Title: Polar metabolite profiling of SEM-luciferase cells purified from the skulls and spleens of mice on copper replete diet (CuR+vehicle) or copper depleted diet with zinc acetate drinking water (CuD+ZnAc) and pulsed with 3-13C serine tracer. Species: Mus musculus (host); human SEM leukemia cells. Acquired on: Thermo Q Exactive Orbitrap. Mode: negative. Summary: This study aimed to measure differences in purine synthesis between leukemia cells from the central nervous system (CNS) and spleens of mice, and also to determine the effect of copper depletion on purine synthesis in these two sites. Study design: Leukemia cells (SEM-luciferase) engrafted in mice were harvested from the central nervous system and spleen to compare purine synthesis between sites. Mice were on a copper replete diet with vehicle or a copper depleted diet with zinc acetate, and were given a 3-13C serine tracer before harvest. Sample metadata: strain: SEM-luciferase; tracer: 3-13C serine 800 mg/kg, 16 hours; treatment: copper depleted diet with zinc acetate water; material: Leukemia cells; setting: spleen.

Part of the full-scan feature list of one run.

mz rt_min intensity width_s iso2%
287.041 12.32 2.3e5 14 -
126.028 12.32 2.1e5 35 -
251.041 12.32 1.8e5 9 -
202.036 12.34 1.6e5 70 -
121.041 12.36 1.7e5 87 -
151.040 12.36 1.5e5 19 -
394.993 12.36 1.3e5 37 -
189.041 12.38 2.5e5 116 -
216.910 12.38 1.8e5 34 -
293.998 12.38 1.1e5 7 -
189.077 12.38 1.0e5 19 -
123.057 12.38 1.0e5 11 -
422.089 12.40 2.6e5 14 -
118.051 12.40 2.0e5 71 -
125.900 12.40 1.8e5 11 -
293.140 12.40 1.2e5 23 -
118.023 12.42 9.8e4 11 -
199.008 12.44 1.6e6 62 -
229.977 12.44 1.5e6 92 -
392.049 12.44 8.3e5 29 -
426.939 12.44 5.5e5 57 -
337.332 12.44 1.4e5 73 -
184.062 12.44 1.2e5 21 -
150.002 12.44 1.2e5 25 -
169.015 12.46 7.5e5 34 -
565.099 12.46 2.2e5 26 -
249.026 12.46 1.6e5 23 -
431.048 12.46 1.6e5 18 -
127.052 12.46 1.1e5 15 -
312.008 12.46 1.1e5 15 -
141.031 12.46 1.0e5 7 -
152.012 12.46 1.0e5 37 -
163.062 12.46 8.4e4 19 -
360.972 12.46 7.5e4 13 -
96.960 12.48 2.7e6 11 -
269.132 12.48 1.4e5 76 -
290.033 12.48 1.1e5 29 -
212.057 12.48 8.6e4 7 -
112.988 12.49 8.2e5 41 -
293.016 12.49 3.2e5 25 -
153.992 12.49 1.8e5 14 -
276.988 12.49 1.6e5 115 -
99.020 12.49 1.1e5 22 -
91.030 12.49 1.0e5 15 -
170.119 12.49 9.3e4 14 -
170.046 12.49 8.7e4 28 -
167.035 12.49 8.3e4 7 -
114.937 12.49 8.3e4 22 -
261.026 12.51 4.1e5 27 -
341.074 12.51 3.6e5 16 -
138.965 12.51 1.8e5 13 -
158.994 12.51 1.7e5 19 -
163.077 12.51 1.1e5 203 -
170.018 12.51 9.2e4 14 -
315.996 12.53 6.4e5 23 -
256.956 12.53 1.4e5 12 -
134.994 12.53 1.4e5 23 -
198.022 12.53 9.6e4 8 -
241.036 12.53 9.1e4 11 -
146.025 12.53 8.6e4 7 -
142.028 12.55 2.6e5 36 -
116.987 12.55 1.4e5 13 -
382.024 12.55 1.2e5 40 -
125.900 12.57 2.4e5 20 -
219.987 12.57 1.4e5 19 -
116.979 12.57 1.4e5 13 -
229.987 12.57 1.2e5 37 -
241.218 12.57 1.0e5 33 -
82.961 12.57 8.4e4 12 -
168.991 12.57 8.1e4 7 -
427.055 12.59 7.1e5 27 -
118.987 12.59 2.3e5 23 -
426.059 12.59 1.9e5 18 -
115.999 12.59 1.9e5 23 -
415.028 12.59 1.6e5 21 -
116.987 12.59 1.4e5 15 -
298.157 12.59 1.3e5 43 -
198.014 12.59 1.3e5 13 -
120.973 12.59 1.3e5 12 -
146.994 12.59 1.1e5 9 -
160.026 12.59 9.6e4 14 -
139.052 12.59 9.5e4 15 -
365.995 12.59 9.0e4 19 -
165.031 12.59 8.3e4 11 -
147.033 12.59 7.8e4 8 -
154.999 12.61 1.5e6 140 -
356.027 12.61 2.5e5 18 -
221.155 12.61 1.2e5 42 -
260.993 12.61 1.1e5 32 -
316.999 12.61 9.6e4 7 -
116.007 12.61 8.7e4 8 -
346.057 12.61 8.6e4 14 -
124.008 12.61 7.3e4 12 -
97.030 12.63 2.9e5 28 -
307.990 12.63 2.8e5 128 -
200.009 12.63 2.6e5 50 -
154.004 12.63 1.7e5 5 -
433.064 12.63 1.0e5 29 -
201.114 12.63 8.7e4 8 -
175.017 12.65 1.9e5 35 -
131.083 12.65 1.6e5 23 -
217.013 12.65 1.0e5 12 -
167.035 12.65 9.6e4 48 -
206.164 12.65 8.5e4 22 -
96.960 12.67 2.3e6 7 -
89.025 12.67 1.3e6 163 -
321.047 12.67 4.5e5 19 -
323.063 12.67 3.7e5 18 -
166.051 12.67 1.6e5 61 -
268.047 12.67 1.6e5 26 -
254.992 12.67 1.6e5 11 -
386.035 12.67 1.1e5 19 -
166.023 12.67 9.5e4 15 -
381.032 12.69 1.2e5 11 -
124.004 12.69 1.0e5 18 -
164.989 12.69 8.6e4 23 -
131.024 12.69 8.1e4 15 -
138.969 12.71 2.6e5 20 -
91.040 12.71 1.1e5 67 -
229.959 12.73 3.2e6 27 9
337.042 12.73 1.9e6 15 -
185.969 12.73 4.8e5 37 -
318.892 12.73 1.3e5 21 -
353.037 12.73 1.3e5 13 -
166.044 12.73 8.5e4 20 -
361.043 12.75 5.4e5 20 -
580.032 12.75 1.8e5 14 -
327.858 12.75 1.7e5 13 -
387.058 12.75 1.6e5 20 -
490.876 12.75 1.5e5 22 -
235.047 12.75 1.3e5 32 -
428.934 12.75 1.1e5 11 -
130.015 12.75 1.1e5 21 -
146.025 12.77 8.3e4 14 -
191.057 12.77 8.1e4 23 -
235.122 12.77 7.8e4 22 -
545.951 12.79 5.6e5 18 -
329.856 12.79 1.3e5 18 -
178.051 12.79 9.6e4 11 -
579.030 12.81 1.0e6 15 -
451.075 12.81 3.4e5 33 -
87.045 12.81 1.2e5 9 -
170.119 12.81 1.1e5 15 -
162.020 12.81 8.5e4 8 -
169.051 12.81 7.8e4 9 -
272.472 12.83 3.0e5 18 -
154.004 12.83 1.4e5 8 -
163.041 12.83 9.6e4 14 -
136.004 12.83 8.2e4 9 -
127.004 12.85 2.7e6 5 -
271.473 12.85 2.1e6 15 -
565.936 12.85 2.5e5 20 -
369.009 12.85 1.3e5 20 -
138.971 12.85 1.1e5 14 -
211.002 12.85 9.7e4 18 -
72.009 12.85 8.3e4 12 -
205.072 12.85 7.6e4 13 -
111.009 12.87 2.7e6 30 -
442.019 12.87 1.2e6 18 -
112.988 12.87 7.3e5 115 -
362.053 12.87 4.0e5 19 -
463.988 12.87 2.2e5 16 -
515.090 12.87 2.1e5 28 -
175.033 12.87 1.6e5 9 -
345.059 12.87 1.5e5 12 -
241.036 12.87 1.3e5 41 -
102.028 12.87 1.2e5 108 -
185.046 12.87 1.1e5 41 -
421.064 12.87 1.1e5 22 -
130.088 12.87 9.1e4 34 -
309.047 12.87 9.1e4 28 -
139.052 12.87 9.0e4 12 -
349.043 12.89 5.6e5 26 -
231.015 12.89 3.8e5 20 -
391.034 12.89 3.1e5 40 -
231.052 12.89 2.4e5 20 -
305.063 12.89 2.2e5 15 -
246.034 12.89 2.2e5 14 -
238.977 12.89 1.4e5 125 -
199.025 12.89 1.2e5 59 -
155.035 12.89 1.0e5 36 -
139.040 12.89 9.9e4 12 -
278.999 12.89 9.9e4 8 -
410.048 12.89 8.8e4 22 -
193.062 12.89 8.2e4 6 -
117.020 12.90 1.7e6 133 -
285.026 12.90 3.1e5 16 -
125.900 12.90 1.9e5 19 -
208.977 12.90 1.6e5 13 -
388.946 12.90 1.3e5 36 -
313.005 12.92 5.9e5 67 -
405.069 12.92 1.3e5 67 -
198.017 12.92 1.2e5 20 -
243.015 12.92 1.1e5 19 -
217.072 12.92 9.7e4 32 -
213.041 12.92 8.9e4 16 -
169.008 12.92 8.4e4 12 -
96.970 12.94 2.5e6 40 -
245.031 12.94 1.7e6 15 -
187.966 12.94 6.5e5 15 -
